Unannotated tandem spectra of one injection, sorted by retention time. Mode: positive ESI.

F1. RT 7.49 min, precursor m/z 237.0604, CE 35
pic 86.096 / 999
pic 166.078 / 357
pic 167.098 / 51
pic 218.998 / 43

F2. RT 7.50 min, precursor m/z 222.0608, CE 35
pic 113.051 / 80
pic 152.080 / 138
pic 169.079 / 116
pic 186.233 / 118
pic 186.880 / 999
pic 204.048 / 131
pic 204.885 / 152

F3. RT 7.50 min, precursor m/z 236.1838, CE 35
pic 86.068 / 999
pic 87.120 / 578
pic 166.134 / 263

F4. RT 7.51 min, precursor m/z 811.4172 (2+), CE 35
pic 308.218 / 49
pic 665.795 / 112
pic 666.537 / 145
pic 680.083 / 830
pic 681.010 / 155
pic 722.720 / 200
pic 723.519 / 42
pic 727.778 / 58
pic 728.533 / 44
pic 736.322 / 852
pic 737.039 / 999
pic 737.916 / 55
pic 788.152 / 259
pic 789.040 / 81
pic 793.134 / 140
pic 794.019 / 62
pic 801.648 / 105
pic 994.500 / 48
pic 995.568 / 43
pic 1065.457 / 101
pic 1066.589 / 65
pic 1164.524 / 288
pic 1165.559 / 173
pic 1166.521 / 62
pic 1221.616 / 112
pic 1222.597 / 81

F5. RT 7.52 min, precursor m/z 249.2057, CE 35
pic 101.137 / 54
pic 114.999 / 336
pic 117.067 / 139
pic 173.021 / 999
pic 175.093 / 82
pic 231.182 / 87

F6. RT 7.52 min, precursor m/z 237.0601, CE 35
pic 86.096 / 999
pic 87.120 / 579
pic 151.127 / 48
pic 166.071 / 524
pic 167.136 / 44

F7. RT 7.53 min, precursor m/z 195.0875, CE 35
pic 138.166 / 999
pic 177.076 / 142

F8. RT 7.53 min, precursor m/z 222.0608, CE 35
pic 113.135 / 91
pic 152.158 / 125
pic 169.099 / 73
pic 186.889 / 999
pic 203.998 / 115
pic 204.815 / 117

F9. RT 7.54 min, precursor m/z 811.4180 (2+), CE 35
pic 666.098 / 149
pic 680.107 / 487
pic 681.035 / 77
pic 722.619 / 120
pic 736.600 / 999
pic 737.474 / 197
pic 788.098 / 192
pic 793.159 / 69
pic 794.076 / 51
pic 801.722 / 46
pic 994.441 / 40
pic 1065.505 / 76
pic 1164.547 / 159
pic 1165.561 / 98
pic 1221.598 / 63
pic 1222.652 / 40

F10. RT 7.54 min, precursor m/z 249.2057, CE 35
pic 100.960 / 55
pic 115.013 / 344
pic 117.079 / 124
pic 173.019 / 999
pic 174.988 / 61
pic 230.914 / 80

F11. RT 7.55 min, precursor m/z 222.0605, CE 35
pic 113.077 / 75
pic 152.132 / 164
pic 169.113 / 81
pic 186.855 / 999
pic 204.189 / 162
pic 205.011 / 119

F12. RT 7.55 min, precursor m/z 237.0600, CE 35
pic 86.119 / 999
pic 151.147 / 43
pic 166.115 / 507
pic 167.203 / 44
pic 219.107 / 42

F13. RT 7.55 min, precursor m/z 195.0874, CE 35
pic 138.074 / 999
pic 177.141 / 156

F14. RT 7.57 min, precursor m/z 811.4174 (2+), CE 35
pic 666.117 / 133
pic 679.815 / 229
pic 680.418 / 205
pic 681.091 / 83
pic 722.648 / 132
pic 727.672 / 44
pic 736.580 / 999
pic 737.492 / 188
pic 788.102 / 171
pic 789.079 / 61
pic 793.804 / 64
pic 801.726 / 67
pic 994.420 / 45
pic 1065.479 / 80
pic 1066.538 / 50
pic 1164.558 / 142
pic 1165.552 / 96
pic 1221.527 / 55
pic 1222.492 / 47

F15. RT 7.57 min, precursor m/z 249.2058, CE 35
pic 100.955 / 46
pic 115.048 / 337
pic 117.125 / 129
pic 173.000 / 999
pic 175.112 / 57
pic 231.045 / 76

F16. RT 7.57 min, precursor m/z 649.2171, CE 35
pic 248.869 / 195
pic 285.311 / 198
pic 311.219 / 417
pic 342.153 / 133
pic 349.962 / 80
pic 364.708 / 318
pic 401.038 / 175
pic 425.944 / 649
pic 432.136 / 491
pic 443.502 / 217
pic 444.789 / 949
pic 455.085 / 228
pic 455.952 / 532
pic 474.527 / 777
pic 475.186 / 216
pic 482.772 / 765
pic 500.987 / 329
pic 503.143 / 745
pic 504.947 / 205
pic 510.710 / 185
pic 515.309 / 549
pic 516.905 / 818
pic 539.904 / 696
pic 551.511 / 238
pic 560.933 / 341
pic 587.211 / 629
pic 591.062 / 999
pic 594.021 / 310
pic 613.345 / 564
pic 614.325 / 283
pic 626.495 / 304
pic 631.251 / 573
pic 633.026 / 122

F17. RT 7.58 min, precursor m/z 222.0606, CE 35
pic 113.147 / 97
pic 152.195 / 263
pic 169.106 / 97
pic 187.023 / 999
pic 204.228 / 154
pic 205.010 / 153

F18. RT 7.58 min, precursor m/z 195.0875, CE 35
pic 138.085 / 999
pic 177.132 / 154

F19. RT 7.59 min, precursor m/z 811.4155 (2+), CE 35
pic 666.074 / 130
pic 679.796 / 250
pic 680.654 / 315
pic 722.421 / 86
pic 723.194 / 83
pic 736.564 / 999
pic 737.493 / 208
pic 788.096 / 206
pic 793.295 / 97
pic 801.663 / 63
pic 1065.469 / 91
pic 1164.589 / 149
pic 1165.578 / 114
pic 1221.639 / 64
pic 1222.647 / 54

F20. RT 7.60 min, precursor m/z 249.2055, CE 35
pic 115.064 / 323
pic 117.089 / 131
pic 173.058 / 999
pic 175.143 / 56
pic 204.975 / 47
pic 230.879 / 93

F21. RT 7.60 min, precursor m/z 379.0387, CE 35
pic 309.967 / 339
pic 310.977 / 999
pic 360.989 / 51

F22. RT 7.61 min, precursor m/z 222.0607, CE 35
pic 113.134 / 73
pic 152.168 / 137
pic 169.121 / 85
pic 186.820 / 999
pic 204.078 / 124
pic 204.830 / 143

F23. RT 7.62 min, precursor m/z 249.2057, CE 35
pic 101.018 / 58
pic 115.046 / 309
pic 117.067 / 106
pic 173.017 / 999
pic 175.021 / 73
pic 231.013 / 88

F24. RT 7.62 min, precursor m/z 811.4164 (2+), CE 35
pic 456.214 / 41
pic 666.124 / 200
pic 666.887 / 42
pic 679.824 / 310
pic 680.567 / 438
pic 722.598 / 180
pic 727.677 / 83
pic 736.284 / 838
pic 736.996 / 999
pic 737.904 / 50
pic 787.967 / 144
pic 788.693 / 152
pic 793.245 / 142
pic 794.053 / 75
pic 801.697 / 99
pic 994.513 / 43
pic 1065.501 / 83
pic 1066.480 / 61
pic 1164.460 / 239
pic 1165.512 / 151
pic 1166.503 / 56
pic 1221.620 / 78
pic 1222.443 / 65

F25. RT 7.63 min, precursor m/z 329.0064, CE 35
pic 99.060 / 48
pic 170.825 / 46
pic 174.827 / 96
pic 176.896 / 97
pic 212.990 / 61
pic 217.054 / 54
pic 229.041 / 41
pic 239.038 / 151
pic 240.142 / 67
pic 241.002 / 49
pic 249.033 / 70
pic 251.006 / 289
pic 253.021 / 561
pic 265.140 / 67
pic 269.171 / 68
pic 271.200 / 49
pic 283.131 / 331
pic 285.071 / 319
pic 286.034 / 184
pic 287.863 / 999
pic 296.983 / 85
pic 300.974 / 141
pic 305.845 / 109
pic 310.378 / 248
pic 311.174 / 316
pic 312.056 / 56
pic 320.324 / 82

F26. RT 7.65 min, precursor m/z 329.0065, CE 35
pic 175.049 / 83
pic 177.014 / 106
pic 193.195 / 68
pic 198.133 / 50
pic 217.065 / 78
pic 240.087 / 109
pic 251.043 / 480
pic 252.964 / 551
pic 255.860 / 59
pic 257.048 / 60
pic 262.152 / 52
pic 267.116 / 202
pic 268.950 / 131
pic 272.228 / 61
pic 282.290 / 57
pic 283.317 / 159
pic 285.003 / 289
pic 286.112 / 172
pic 287.972 / 999
pic 296.728 / 75
pic 306.013 / 47
pic 310.136 / 237
pic 311.128 / 341
pic 312.898 / 46
pic 319.657 / 84

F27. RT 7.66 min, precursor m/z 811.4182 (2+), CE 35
pic 666.077 / 130
pic 679.852 / 278
pic 680.552 / 268
pic 722.356 / 87
pic 723.124 / 86
pic 736.598 / 999
pic 737.494 / 185
pic 787.850 / 103
pic 788.569 / 113
pic 793.196 / 69
pic 794.107 / 55
pic 802.084 / 44
pic 994.423 / 40
pic 1065.500 / 82
pic 1164.496 / 168
pic 1165.554 / 112
pic 1221.573 / 79
pic 1222.623 / 54

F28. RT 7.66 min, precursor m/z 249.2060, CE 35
pic 115.137 / 306
pic 173.004 / 999
pic 175.069 / 77
pic 230.969 / 78

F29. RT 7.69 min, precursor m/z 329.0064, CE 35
pic 166.079 / 41
pic 174.944 / 152
pic 177.215 / 86
pic 228.222 / 48
pic 233.057 / 76
pic 251.040 / 156
pic 252.938 / 568
pic 266.839 / 52
pic 268.192 / 49
pic 269.137 / 64
pic 282.115 / 88
pic 283.039 / 261
pic 284.987 / 199
pic 285.995 / 189
pic 288.038 / 999
pic 300.984 / 46
pic 305.940 / 113
pic 310.265 / 286
pic 311.075 / 249

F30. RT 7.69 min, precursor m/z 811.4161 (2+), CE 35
pic 666.086 / 124
pic 679.843 / 303
pic 680.547 / 287
pic 722.684 / 137
pic 736.577 / 999
pic 737.391 / 172
pic 787.849 / 105
pic 788.598 / 106
pic 793.221 / 60
pic 794.147 / 50
pic 801.675 / 57
pic 994.485 / 42
pic 1065.456 / 72
pic 1066.500 / 41
pic 1164.490 / 165
pic 1165.533 / 101
pic 1221.573 / 66

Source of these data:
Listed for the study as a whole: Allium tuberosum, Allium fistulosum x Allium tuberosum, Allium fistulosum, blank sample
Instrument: LTQ-FT (Thermo Fisher Scientific)
Sample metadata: organism: Allium tuberosum; cultivar: Kinumidori; tissue: leaf
Dataset: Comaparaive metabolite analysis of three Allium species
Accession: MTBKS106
